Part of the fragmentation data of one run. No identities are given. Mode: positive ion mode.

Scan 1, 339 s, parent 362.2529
Mass|I
93.0694|37
95.0844|39
98.9534|36
99.0384|34
105.0380|40
125.0966|95
129.0918|32
154.9297|34
155.0955|32
157.0849|35
163.0778|40
185.1217|44
193.0901|32
203.1262|67
204.1357|40
208.0369|31
211.8360|33
217.1991|35
281.2342|30
314.8469|37
327.2059|33
327.2490|34
329.2804|43
341.2077|41
345.2235|57
345.3032|33
359.1495|33
360.3065|100

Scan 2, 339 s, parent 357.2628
Mass|I
97.1032|47
125.1027|54
129.0647|70
130.0535|66
136.9227|53
147.0750|49
151.1157|56
156.0352|61
163.0759|55
175.1099|48
177.1307|59
179.1100|64
201.1784|48
207.1404|57
213.1516|48
223.2288|47
237.0730|53
239.1668|95
245.1571|47
258.1935|46
273.1192|60
298.2015|60
304.2358|49
313.2581|59
323.2158|47
323.2567|54
339.1654|47
341.1357|100

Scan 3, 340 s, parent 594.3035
Mass|I
116.0774|30
123.0434|26
171.0691|29
173.1372|33
225.1039|27
233.1378|29
259.1878|32
281.1442|22
284.9100|25
286.0217|27
290.1483|26
306.2294|31
311.1249|100
312.1253|25
313.2053|33
323.2802|29
337.0993|75
338.1155|35
339.1215|36
349.1631|31
351.1719|22
401.2067|24
412.2517|25
558.4186|23
561.3773|24
562.3339|22
563.3195|33
592.2796|23

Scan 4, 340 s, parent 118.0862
Mass|I
101.0606|15
118.0867|100

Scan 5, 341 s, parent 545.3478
Mass|I
95.0863|46
125.0937|47
130.0535|44
143.1088|45
153.0892|50
155.1105|44
167.0729|44
175.9842|63
179.1125|43
185.1162|41
193.1259|61
230.1093|43
233.0801|44
233.1135|41
248.1479|48
267.0491|42
293.2003|47
317.1791|44
338.1190|47
349.2633|46
381.1056|45
395.2520|46
435.8200|45
443.2342|50
498.9931|44
525.3716|73
537.7831|47
543.3405|100

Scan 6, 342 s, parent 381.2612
Mass|I
114.0898|17
121.0711|36
129.0669|34
147.1176|30
165.0901|41
194.1329|60
200.9726|27
209.1134|35
213.1632|24
221.1101|31
239.1281|31
261.2112|15
273.0961|20
273.1848|32
291.1920|37
309.2423|16
310.3550|22
317.1615|29
321.2067|40
341.1231|19
345.1221|36
347.2267|40
363.3228|46
364.2137|29
370.6880|33
379.2385|32
379.2722|35
381.2592|100

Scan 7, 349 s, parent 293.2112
Mass|I
95.0475|59
95.0882|34
114.1344|27
123.1161|37
142.8973|28
149.0996|63
149.1354|47
151.1082|47
158.9591|47
161.0992|45
163.1114|19
164.1183|44
179.9543|41
187.1069|34
205.8320|5
223.1367|10
223.9451|21
237.1127|36
250.1247|47
291.2158|32
293.2141|100

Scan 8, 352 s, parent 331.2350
Mass|I
80.9530|22
83.0194|17
99.0009|24
105.0319|24
106.0531|29
107.1347|18
141.1301|19
149.0609|85
151.1133|19
171.0978|19
173.1137|15
229.1304|16
231.1147|16
243.2001|18
248.2076|16
250.1972|18
268.1940|17
271.2047|100
271.2368|18
272.2068|18
272.2330|17
276.1469|16
277.2116|16
279.1911|17
295.2225|35
298.2016|20
315.1258|17
315.1893|16

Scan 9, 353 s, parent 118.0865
Mass|I
112.4987|15
118.0867|100

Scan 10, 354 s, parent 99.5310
Mass|I
79.0150|75
88.0238|100
95.9080|78
97.0268|68
98.0025|91

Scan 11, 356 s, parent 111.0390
Mass|I
88.0229|100
97.0268|37
97.9965|15
99.0166|53

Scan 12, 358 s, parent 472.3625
Mass|I
83.0863|34
119.0844|32
141.0710|33
147.1175|43
177.1148|38
183.1363|43
210.0228|35
224.9428|43
236.1485|100
265.2233|34
281.2208|33
287.1524|33
304.1282|34
307.1170|35
318.9306|42
345.1997|45
355.1504|34
388.1427|45
417.2677|33
420.3351|47
431.2298|44
437.3112|32
453.2468|39
453.3228|44
453.3695|39
469.2910|42
470.1958|33
472.3602|68

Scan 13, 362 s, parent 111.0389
Mass|I
79.0168|100
88.0211|12
91.0267|42
96.0093|33
97.0269|45
99.0127|44
106.0305|37
109.0194|34
109.0402|51
109.0713|27
109.1378|18

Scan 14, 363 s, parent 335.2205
Mass|I
106.0366|84
149.0601|100
150.0617|89
164.0724|63
165.0874|89
191.1035|71
235.1331|81
250.7192|10
253.2189|62
254.2222|51
266.7210|16
289.1802|81
319.0725|81
319.2572|84
331.2202|57

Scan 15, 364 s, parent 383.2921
Mass|I
114.0899|49
125.0960|42
129.0654|90
130.0508|100
137.1322|40
138.1351|48
147.0742|40
149.1314|37
155.1401|48
171.1186|49
233.1136|45
237.2169|65
255.2631|44
256.9620|50
286.1596|44
305.1902|38
315.1928|41
316.1924|42
340.3123|43
343.1089|42
349.2004|45
351.2577|41
359.0914|36
359.2469|52
366.2720|49
367.1487|42
367.2706|39
375.2029|44

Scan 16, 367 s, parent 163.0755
Mass|I
104.8731|10
105.0342|46
105.0598|16
106.0367|12
138.9915|7
144.0022|10
163.0730|100

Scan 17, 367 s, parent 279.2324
Mass|I
80.9512|50
82.9632|64
89.9904|53
95.0863|73
101.0667|84
109.1005|37
111.0443|52
137.1299|46
149.1064|40
151.1426|55
161.1270|35
179.1446|100
181.1377|40
183.1338|38
186.1348|59
191.0899|45
209.1538|33
214.1077|52
217.1435|32
220.9389|36
233.1351|57
262.2340|69
265.0325|55
266.7992|63

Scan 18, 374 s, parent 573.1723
Mass|I
101.0607|18
115.0367|14
131.0712|17
143.1066|15
149.0626|12
151.0644|12
159.1146|14
161.0993|12
188.0517|12
196.1073|19
202.1242|15
209.1481|13
211.1538|13
227.1037|14
227.1547|12
279.1147|15
338.1082|13
400.3154|13
409.8175|13
445.2583|12
481.0126|13
509.3971|18
517.2927|14
519.3187|16
549.3238|12
557.3387|14
571.3398|14
573.1733|100

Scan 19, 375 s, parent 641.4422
Mass|I
113.1173|31
128.1089|41
135.0797|39
137.1322|44
186.1320|37
193.1288|41
197.1108|34
220.1152|43
251.1855|47
257.2297|44
365.1375|100
367.2249|39
369.2505|39
391.3061|34
398.8054|36
399.1667|34
513.1324|32
528.0912|36
529.2614|34
530.8815|32
581.0513|39
589.4336|34
592.3572|32
606.4370|33
639.3383|40
639.4170|34
639.5042|37
641.4361|39

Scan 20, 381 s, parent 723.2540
Mass|I
95.0941|9
107.0853|12
146.9827|13
151.1499|11
163.0770|12
173.0902|9
239.1214|9
241.1151|9
278.2253|8
365.1353|18
366.1400|17
379.2176|8
380.9662|9
381.1101|100
381.1586|12
382.1126|38
382.2672|10
383.1115|19
398.2975|9
455.2639|8
459.1916|12
463.2902|10
505.2196|13
563.3527|9
567.2048|9
708.3089|9
709.4468|9
720.4924|10

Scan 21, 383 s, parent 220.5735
Mass|I
90.9756|44
105.0351|100
131.0872|47
157.9958|5
160.9923|43
163.0785|28
171.8033|5
193.0156|47
197.0147|62
201.1898|27
209.0692|92
215.0237|44

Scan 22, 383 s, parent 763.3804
Mass|I
133.0840|45
140.0647|47
149.0967|44
151.0620|49
161.0968|47
220.9330|49
241.2078|46
294.9323|42
295.2294|53
299.2084|79
318.1716|43
324.1924|50
331.2314|44
353.2352|59
365.1358|91
366.1445|55
397.2548|42
403.1724|43
421.2361|100
421.2979|54
422.2492|43
473.3569|47
483.1996|45
487.2150|56
539.3523|52
606.8632|56
707.7906|45
721.2291|50

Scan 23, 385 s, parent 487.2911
Mass|I
89.0575|14
107.0875|16
130.0786|12
133.0795|15
133.1116|21
147.1178|19
148.0862|17
163.1116|18
173.0877|15
195.1288|12
236.8743|17
239.1868|12
247.1816|18
259.1305|17
287.1562|14
305.2148|14
347.2420|12
367.2938|14
396.2928|13
407.3389|100
408.3418|16
445.2377|14
449.3159|20
453.3397|14
470.3517|14
471.3395|12
485.2427|12
485.3447|14

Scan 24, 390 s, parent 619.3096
Mass|I
169.0883|4
186.1237|5
189.1655|5
211.1305|4
223.1336|4
239.0949|4
253.2184|5
265.1027|5
267.1530|5
307.2493|5
310.1693|4
316.1992|4
352.1969|4
353.1526|5
391.2074|5
419.2231|5
448.0223|4
483.7497|4
499.3587|15
523.1594|4
530.5468|4
539.3506|11
545.3793|4
573.8899|5
585.4292|4
590.1089|5
605.3208|5
619.3094|100

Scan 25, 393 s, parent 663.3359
Mass|I
159.1020|10
220.1800|14
227.1426|10
245.1354|10
256.7293|12
257.2073|14
263.1812|10
265.1618|13
325.2669|14
347.2601|10
351.1793|10
363.2546|11
397.2387|12
407.2257|10
433.2551|10
501.3884|10
520.0632|13
543.3810|21
551.3278|11
561.4092|10
593.1045|12
599.3251|11
628.4222|11
644.3795|10
660.3989|10
661.2523|11
661.4253|15
663.3372|100

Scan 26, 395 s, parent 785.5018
Mass|I
99.1176|30
177.1069|23
185.1217|26
205.1453|24
207.1346|38
213.2213|25
219.1194|26
245.1571|22
265.1643|25
325.2418|25
327.2022|25
349.7094|25
363.2546|23
376.2316|22
395.2047|25
401.1629|24
406.2835|27
458.3058|23
474.2307|31
525.3262|26
531.3853|24
657.1741|35
671.4927|25
687.3677|23
688.5191|100
689.5126|27
759.1111|24
767.6685|25

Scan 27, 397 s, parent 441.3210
Mass|I
83.0883|52
105.0381|34
107.0792|36
113.0688|36
140.0647|39
155.1081|41
163.0786|47
171.1057|35
210.9518|38
236.1253|26
242.9245|27
247.1410|25
259.1721|24
271.2028|31
306.2297|28
309.1414|43
311.1719|43
315.2460|25
329.2374|29
356.2194|42
381.2886|59
382.2946|41
387.1335|32
397.0608|28
425.1874|28
439.2637|32
439.3178|24
441.3172|100

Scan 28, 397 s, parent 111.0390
Mass|I
87.0021|67
92.9392|49
93.0695|82
96.0114|66
99.0128|100
103.0328|78

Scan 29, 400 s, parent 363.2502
Mass|I
151.0375|25
163.0683|23
164.0777|20
167.9736|8
179.0116|22
241.2232|15
243.0979|15
246.8315|28
303.9413|13
307.2217|27
328.2712|26
329.2877|33
330.2733|23
339.3193|3
341.0903|27
361.2494|22
363.2503|100

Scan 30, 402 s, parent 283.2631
Mass|I
85.1007|87
99.1235|81
109.0984|75
121.1061|100
123.1161|68
139.1462|59
149.1427|81
163.1546|62
167.1809|74
177.0487|53
181.1135|85
185.1488|50
195.1730|91
209.1825|66
227.2025|78
247.2407|78
264.8673|69
265.2531|66
275.2555|62
281.2875|50

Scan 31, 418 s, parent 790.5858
Mass|I
89.0631|34
113.0962|22
117.0863|20
131.0765|19
133.0870|68
139.1064|16
147.1176|16
177.1155|30
178.1057|18
183.2121|26
202.1722|18
221.1398|15
305.1208|18
313.2863|21
319.2397|18
331.1915|21
397.2745|24
428.2047|19
439.2050|18
448.2963|16
451.2137|16
455.2427|17
461.1105|23
515.1653|16
645.3844|21
656.3084|21
787.0397|18
790.5881|100

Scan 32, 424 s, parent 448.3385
Mass|I
89.0612|40
133.0831|45
161.1294|48
162.1404|37
176.1109|40
183.2171|52
215.0248|46
217.1200|52
221.1368|43
230.1606|60
262.1534|38
271.2596|47
279.2109|51
296.6827|49
309.1795|43
340.2103|100
341.2151|49
348.3315|59
369.2946|88
370.3096|52
377.3236|50
413.3772|39
429.3330|40
430.8832|53
431.3166|50
439.8236|79
440.3223|45
442.2996|66

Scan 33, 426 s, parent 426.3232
Mass|I
89.0612|42
137.1020|37
175.0968|33
177.1168|72
180.0957|45
193.1371|33
221.1398|31
229.1214|30
249.1512|37
301.2199|43
311.2594|35
311.2875|39
318.1934|43
318.6981|47
326.7171|42
327.2024|40
327.2707|30
329.1939|56
333.7179|33
347.3206|100
348.3049|43
360.2489|33
396.3004|30
397.2389|36
398.2419|35
408.3361|32
410.3006|34
418.3204|35

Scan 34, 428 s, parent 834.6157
Mass|I
119.0823|35
132.0038|45
133.0863|49
143.1019|48
181.0147|51
229.1305|49
250.2162|37
279.1679|48
294.9631|39
317.2078|44
362.1834|34
439.3010|37
441.2782|38
478.3786|48
480.2196|35
515.2587|75
516.2626|83
572.2726|52
594.3379|43
603.3472|36
643.9460|40
771.2921|38
784.5768|35
817.5404|43
831.5069|42
832.5219|45
832.6266|41
834.6087|100

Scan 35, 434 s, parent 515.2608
Mass|I
105.0706|25
113.1342|26
125.0738|23
142.9497|22
149.1015|23
160.1117|27
175.1441|20
187.1586|32
200.1394|22
221.1369|20
239.1422|21
269.1650|33
285.1805|23
294.9425|22
299.2083|23
303.1805|20
304.1870|27
351.2614|20
373.3300|20
380.3107|23
395.2681|23
435.3699|50
464.2920|22
487.2588|23
507.7832|22
508.8499|27
513.3500|58
515.2631|100

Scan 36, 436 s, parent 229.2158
Mass|I
95.0844|40
100.0301|23
111.0841|23
118.1060|23
132.1157|37
151.1109|20
202.1779|5
213.1808|34
227.2027|25
229.2189|100

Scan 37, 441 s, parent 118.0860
Mass|I
96.0093|6
118.0862|100

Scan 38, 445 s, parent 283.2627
Mass|I
83.0827|46
85.0952|21
92.9889|40
97.0621|33
97.1041|49
109.1024|46
111.1191|55
122.1035|47
125.1004|30
136.1190|47
137.1368|25
149.1354|45
151.9526|5
169.1194|37
185.1569|24
195.1230|21
219.2150|23
219.8262|16
220.2122|48
223.0981|32
225.2142|33
237.2264|34
243.2264|44
249.2107|45
257.0479|17
257.1882|22
266.2506|51
283.2664|100

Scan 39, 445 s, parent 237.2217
Mass|I
97.0640|11
97.0951|43
109.1010|48
111.1113|36
115.0793|25
121.0973|28
121.1214|39
149.1299|43
163.1469|36
176.0792|13
190.0059|26
218.1024|47
219.0811|39
219.2142|31
220.0709|15
220.2112|45
221.0658|38
237.2249|100

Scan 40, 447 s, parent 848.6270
Mass|I
89.0637|16
113.1341|15
133.0851|14
151.1107|10
175.1571|10
177.1123|13
213.1283|13
244.8458|13
247.0906|12
277.0989|10
299.1942|16
299.9203|12
312.3017|11
337.2422|11
341.1745|10
345.2477|12
354.2668|18
447.2948|11
521.1834|11
548.9647|12
595.4528|10
781.4887|10
795.5189|11
807.9922|24
813.5713|11
815.5741|10
831.5969|12
848.6240|100

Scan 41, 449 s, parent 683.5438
Mass|I
90.9775|8
103.0399|9
117.1056|9
159.1121|8
185.1136|8
197.2280|8
199.1254|7
224.8475|7
257.8007|9
267.1727|8
272.2100|7
311.3014|8
334.4118|7
338.1046|7
353.1566|8
353.2665|100
354.2720|16
355.2744|12
359.1743|8
361.2078|8
377.2339|7
415.2724|7
439.2966|7
449.3154|8
624.4546|9
648.4686|8
674.0012|10
681.4223|11

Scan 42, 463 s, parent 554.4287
Mass|I
89.0593|48
105.0706|61
109.0963|48
133.0885|53
140.0152|57
156.1172|51
163.0784|72
177.1091|46
216.1339|43
264.0462|50
284.1789|50
288.1875|51
309.2728|100
310.2815|40
323.2622|41
327.2094|46
334.2990|40
336.2975|49
337.2825|56
347.2045|44
355.2329|50
471.3561|40
472.3778|45
503.3979|44
509.3980|71
547.3638|43
552.2628|44
554.4323|62

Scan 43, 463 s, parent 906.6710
Mass|I
89.0604|54
113.0581|34
133.0843|75
161.0538|30
177.1122|32
192.1107|30
218.1259|41
227.1306|37
266.1825|30
293.1118|32
314.2299|31
360.0072|33
371.2547|36
409.2219|42
413.2330|34
421.2690|35
423.3402|36
447.1604|37
455.3061|30
483.3303|34
510.3036|30
576.4838|30
604.3042|30
605.9816|30
625.4506|30
639.2978|32
887.7985|41
906.6691|100

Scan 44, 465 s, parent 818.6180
Mass|I
89.0587|21
97.1068|11
99.1174|10
117.0927|13
133.0864|22
135.0866|9
141.1660|10
161.1219|9
175.0993|16
199.1393|9
227.2025|9
279.1943|12
279.2375|9
299.2838|10
327.2274|13
343.3186|10
347.2504|12
375.1873|12
503.4113|9
509.3475|10
519.2618|10
548.3502|9
695.4370|10
801.5883|13
802.5876|13
815.5175|13
816.3238|9
818.6214|100

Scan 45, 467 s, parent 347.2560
Mass|I
96.0951|3
99.1177|13
125.1295|15
148.1153|9
151.0938|18
253.8234|14
254.2543|7
276.2957|5
277.7781|5
311.2596|10
311.3017|12
312.3408|10
313.8196|13
317.8633|12
328.2895|14
332.2345|13
345.2408|17
347.2590|100

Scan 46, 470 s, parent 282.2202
Mass|I
95.0883|14
163.1521|13
211.1336|10
212.1400|9
258.8936|16
282.2195|100

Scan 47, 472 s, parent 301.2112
Mass|I
95.0882|5
97.9671|7
143.1184|7
209.1221|6
210.9054|11
233.1500|5
237.2169|8
240.2314|15
241.2417|7
243.2249|3
246.2477|5
247.1595|3
254.0449|6
257.2520|9
258.2546|4
259.2583|5
265.1392|4
269.2433|7
276.2629|7
277.2645|6
284.2963|3
301.2115|100

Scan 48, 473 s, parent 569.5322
Mass|I
95.0883|12
97.0641|9
123.1184|9
125.0227|9
132.0905|8
140.1164|11
147.0863|11
167.1733|9
221.2315|9
228.1265|9
233.0803|9
244.0597|9
275.1205|8
278.2055|8
291.1380|9
293.2039|9
295.1884|13
312.1474|8
313.2149|15
317.1830|9
321.2426|13
343.3262|9
363.3154|9
391.2550|11
531.3123|9
566.4003|9
567.3599|19
569.5332|100

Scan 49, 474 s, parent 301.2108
Mass|I
96.0911|6
117.0798|3
119.0953|3
131.0848|4
173.0927|2
177.1175|3
177.1624|6
184.8865|3
215.8856|6
219.1429|5
239.2388|5
240.2484|4
241.2416|6
243.2062|4
247.0907|3
248.2138|5
258.2509|11
273.1520|3
276.2591|4
282.2552|5
283.1869|3
283.2246|4
283.2715|6
284.2426|3
296.3544|6
301.2115|100

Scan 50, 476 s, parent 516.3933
Mass|I
89.0555|10
131.1098|9
189.1108|10
225.2589|10
229.1423|10
237.2167|8
258.1039|8
280.2515|9
281.9646|15
284.1788|10
300.0580|11
311.2451|8
316.9526|9
321.2352|8
356.3315|12
445.3670|12
456.3330|14
457.3400|8
469.1445|8
484.3621|8
485.8771|8
487.2979|9
496.4179|8
499.1339|10
513.3246|10
513.3752|8
514.3631|8
516.3922|100

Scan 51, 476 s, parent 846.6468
Mass|I
115.1132|23
125.1004|27
130.8482|33
173.1543|84
179.1471|19
203.1003|18
229.2025|21
313.0398|18
313.2122|26
334.2917|18
378.2315|19
398.1979|18
402.2692|33
405.1622|16
441.2860|23
536.3089|18
544.3679|17
563.9752|17
589.3559|21
652.5395|18
676.0098|20
686.4022|20
749.8282|18
807.9949|45
825.1910|17
843.5717|22
844.7037|19
846.6505|100

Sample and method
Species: Homo sapiens
Instrument: maXis
Study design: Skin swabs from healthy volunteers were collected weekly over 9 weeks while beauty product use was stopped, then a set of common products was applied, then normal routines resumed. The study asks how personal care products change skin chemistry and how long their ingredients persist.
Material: skin swab, Face
Treatment: personal products resumed
Time: week 8
Clinical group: healthy
Method: C18 positive ESI, maXis Q-TOF
Study: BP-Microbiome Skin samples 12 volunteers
